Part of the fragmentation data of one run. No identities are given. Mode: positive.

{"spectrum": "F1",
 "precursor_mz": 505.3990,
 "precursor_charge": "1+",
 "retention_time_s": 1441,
 "mzs": [445.3205,447.0504,487.5287,488.4530,496.8817,497.4928],
 "intensities": [4,6,9,10,100,35]}

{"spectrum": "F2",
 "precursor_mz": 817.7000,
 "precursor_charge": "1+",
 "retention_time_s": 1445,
 "mzs": [184.0699,185.0639,186.0547,798.8069,799.7713],
 "intensities": [100,23,6,12,16]}

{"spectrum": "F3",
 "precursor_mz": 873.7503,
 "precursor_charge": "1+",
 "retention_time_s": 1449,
 "mzs": [98.0326,104.1067,126.1631,134.0414,169.8923,184.0734,185.0774,188.0419,279.0610,334.0483,345.1001,482.9136,578.9083,635.3849],
 "intensities": [5,7,6,7,8,100,15,6,5,6,7,6,6,7]}

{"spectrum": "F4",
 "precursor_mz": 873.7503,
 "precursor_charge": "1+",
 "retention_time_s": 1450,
 "mzs": [183.9140,576.6682,590.5149,593.5051,599.5035,635.4629,650.5875,690.4630,722.1141,814.7363,815.6473,832.1700,837.5981,838.7014,844.8315,854.9349,855.9045,856.7150],
 "intensities": [15,17,21,15,23,91,28,100,29,50,72,14,68,72,16,42,76,30]}

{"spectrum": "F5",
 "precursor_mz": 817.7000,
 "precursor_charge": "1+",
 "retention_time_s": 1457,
 "mzs": [184.0413,185.0087,186.0286,799.7150],
 "intensities": [100,28,10,26]}

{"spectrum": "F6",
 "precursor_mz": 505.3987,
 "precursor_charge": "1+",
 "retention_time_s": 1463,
 "mzs": [447.2054,488.4665,496.9049,497.5287],
 "intensities": [6,7,100,27]}

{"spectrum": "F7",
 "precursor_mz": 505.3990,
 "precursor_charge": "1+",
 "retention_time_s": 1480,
 "mzs": [447.2695,487.4915,488.4520,497.0072],
 "intensities": [6,8,4,100]}

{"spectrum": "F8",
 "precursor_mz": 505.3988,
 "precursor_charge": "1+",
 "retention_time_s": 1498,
 "mzs": [445.4337,447.2752,487.5259,488.4290,497.0520],
 "intensities": [4,5,5,6,100]}

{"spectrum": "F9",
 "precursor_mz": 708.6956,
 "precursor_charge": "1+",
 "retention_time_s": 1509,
 "mzs": [411.3859,581.4501,582.3863,632.6614,650.5533,651.3243,652.2161,690.6127,691.5581],
 "intensities": [4,6,6,79,100,5,3,6,7]}

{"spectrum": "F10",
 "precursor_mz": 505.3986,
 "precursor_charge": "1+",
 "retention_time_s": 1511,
 "mzs": [447.0925,487.4132,488.4630,496.9391],
 "intensities": [5,12,7,100]}

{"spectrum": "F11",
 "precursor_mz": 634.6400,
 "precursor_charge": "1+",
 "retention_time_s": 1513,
 "mzs": [252.2690,253.2720,254.2757,264.2688,265.2722,266.2745,282.2792,283.2826,284.2859,354.3744,368.3883,369.3927,616.6362,634.6478],
 "intensities": [9,11,4,74,100,25,20,28,6,4,12,3,21,79]}

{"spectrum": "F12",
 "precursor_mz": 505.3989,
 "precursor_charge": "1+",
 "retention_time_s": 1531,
 "mzs": [363.7783,445.1891,447.2688,469.1869,487.5043,488.5724,496.8317,497.5121],
 "intensities": [3,4,11,3,8,5,100,32]}

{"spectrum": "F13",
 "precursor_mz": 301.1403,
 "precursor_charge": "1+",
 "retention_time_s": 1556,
 "mzs": [133.9185,137.1233,171.0243,173.1005,185.1376,200.2251,219.2012,229.0356,233.1703,240.1931,241.1219,243.0499,245.1032,255.1501,273.1470,282.3012,283.2362,284.2252],
 "intensities": [9,11,10,12,12,14,26,7,8,50,21,9,100,10,10,12,76,14]}

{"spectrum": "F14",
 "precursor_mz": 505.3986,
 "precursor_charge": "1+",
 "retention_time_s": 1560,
 "mzs": [420.1736,447.1750,463.1974,488.4096,496.9012,497.5300],
 "intensities": [4,9,5,7,100,28]}

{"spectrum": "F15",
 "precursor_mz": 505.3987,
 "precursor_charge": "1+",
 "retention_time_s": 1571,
 "mzs": [370.8971,445.3863,447.3082,463.2776,487.2299,488.3037,496.1194,496.9087,497.5177],
 "intensities": [5,3,5,3,14,11,6,100,45]}

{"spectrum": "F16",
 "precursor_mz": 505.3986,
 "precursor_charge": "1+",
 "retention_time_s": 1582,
 "mzs": [487.7108,488.5495,497.0696],
 "intensities": [10,3,100]}

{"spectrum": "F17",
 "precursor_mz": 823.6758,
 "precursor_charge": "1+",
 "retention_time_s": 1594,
 "mzs": [519.5341,521.4179,541.4331,543.4431,545.4745,547.6019,567.4644,569.4538,571.4630,573.4926,575.5057,595.4791,597.4816,601.5452,623.5148,625.6332],
 "intensities": [4,12,42,100,18,4,70,54,11,7,4,62,29,5,38,4]}

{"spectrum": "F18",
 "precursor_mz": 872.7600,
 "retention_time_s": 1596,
 "mzs": [572.5502,573.5601,574.5850,575.5550,576.5551,577.5584,599.5953,600.6072,601.5813,837.8321,854.8454,855.8293],
 "intensities": [6,15,29,30,6,6,7,25,25,8,15,100]}

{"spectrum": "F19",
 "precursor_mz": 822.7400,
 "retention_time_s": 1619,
 "mzs": [521.5689,522.5708,523.5474,524.5574,525.5399,547.5336,548.5607,549.5453,550.5788,551.5553,575.6288,576.5938,577.5740,578.6150,579.5728,604.6438,605.6147,805.7285],
 "intensities": [20,57,79,63,56,22,75,100,51,59,11,47,66,11,14,6,12,43]}

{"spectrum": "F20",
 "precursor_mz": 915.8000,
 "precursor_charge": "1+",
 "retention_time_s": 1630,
 "mzs": [469.3779,575.4937,599.6349,611.5325,612.5496,623.5876,633.5623,634.5746,635.6373,645.5146,646.6313,647.5402,659.6141,673.6888,855.8942,898.0451,898.9388,915.8032],
 "intensities": [4,2,3,19,3,2,10,3,7,15,2,8,6,2,4,4,4,100]}

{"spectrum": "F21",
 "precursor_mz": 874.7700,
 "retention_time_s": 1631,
 "mzs": [573.5214,574.5223,575.5263,576.5254,577.5215,578.5479,579.5452,599.5267,600.5521,601.5409,602.5606,603.5311,839.8699,856.9158,857.8031],
 "intensities": [4,11,21,24,30,22,18,8,28,30,5,6,12,16,100]}

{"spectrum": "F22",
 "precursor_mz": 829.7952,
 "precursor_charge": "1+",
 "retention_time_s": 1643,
 "mzs": [95.0850,109.1012,204.9103,225.2213,272.2975,523.4713,524.4746,542.5056,551.5005,551.9241,570.5476,654.5186,697.9617,740.1403],
 "intensities": [4,4,3,8,8,42,3,4,4,3,100,3,4,3]}

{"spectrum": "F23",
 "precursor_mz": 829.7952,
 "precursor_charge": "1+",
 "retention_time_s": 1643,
 "mzs": [523.6232,524.5441,570.6350,571.3582,812.8316],
 "intensities": [31,6,100,23,4]}

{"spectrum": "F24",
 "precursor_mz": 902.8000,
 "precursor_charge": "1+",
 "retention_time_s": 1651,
 "mzs": [601.7812,602.6697,603.5458,604.4783,605.4566,866.7902,867.7789,884.9101,885.7933],
 "intensities": [39,100,50,42,16,6,5,51,32]}

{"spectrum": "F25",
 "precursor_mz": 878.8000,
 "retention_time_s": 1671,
 "mzs": [95.0853,97.1010,109.1011,121.1011,135.1169,239.2371,265.2528,266.2562,577.5195,578.5224,579.5256,580.5302,603.5352,604.5381,605.5417,606.5445],
 "intensities": [6,3,4,3,3,3,10,9,26,88,100,6,11,46,57,5]}

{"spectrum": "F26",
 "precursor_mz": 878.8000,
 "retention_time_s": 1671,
 "mzs": [577.9308,578.6453,579.3564,580.3633,604.0233,604.6663,605.3921,860.8206,861.7645],
 "intensities": [53,100,41,3,40,51,26,11,7]}

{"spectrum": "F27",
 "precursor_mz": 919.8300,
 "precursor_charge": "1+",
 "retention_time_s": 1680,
 "mzs": [551.5035,577.6038,603.5339,604.6936,605.5159,606.5135,613.6431,618.6881,619.6117,621.7063,635.5482,637.7336,639.5093,661.9316,662.7444,859.8210,902.0620,902.9208],
 "intensities": [48,31,29,28,37,36,33,81,34,31,36,59,32,29,42,30,100,36]}

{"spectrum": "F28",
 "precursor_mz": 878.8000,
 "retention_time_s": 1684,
 "mzs": [575.4971,576.5557,577.5438,578.5338,579.5162,580.5209,581.5295,603.5771,604.5504,605.5289,606.5978,607.5317,860.7814,861.8020],
 "intensities": [7,21,48,93,100,24,23,17,63,64,4,4,3,23]}

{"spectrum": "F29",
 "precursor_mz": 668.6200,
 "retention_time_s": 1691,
 "mzs": [369.3959,370.3882,371.3869,651.6332,659.6138],
 "intensities": [39,100,77,15,3]}

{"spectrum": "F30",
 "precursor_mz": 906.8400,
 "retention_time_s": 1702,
 "mzs": [577.5990,578.6057,579.6089,603.6842,604.6918,605.6836,606.6624,607.6219,608.6223,632.6688,633.6655,889.0286,889.9329],
 "intensities": [7,7,4,20,54,75,100,69,3,7,7,9,17]}

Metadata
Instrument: LTQ Velos ETD
Method: LC-MS/MS lipidomics positive mode
Run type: pooled QC
Title: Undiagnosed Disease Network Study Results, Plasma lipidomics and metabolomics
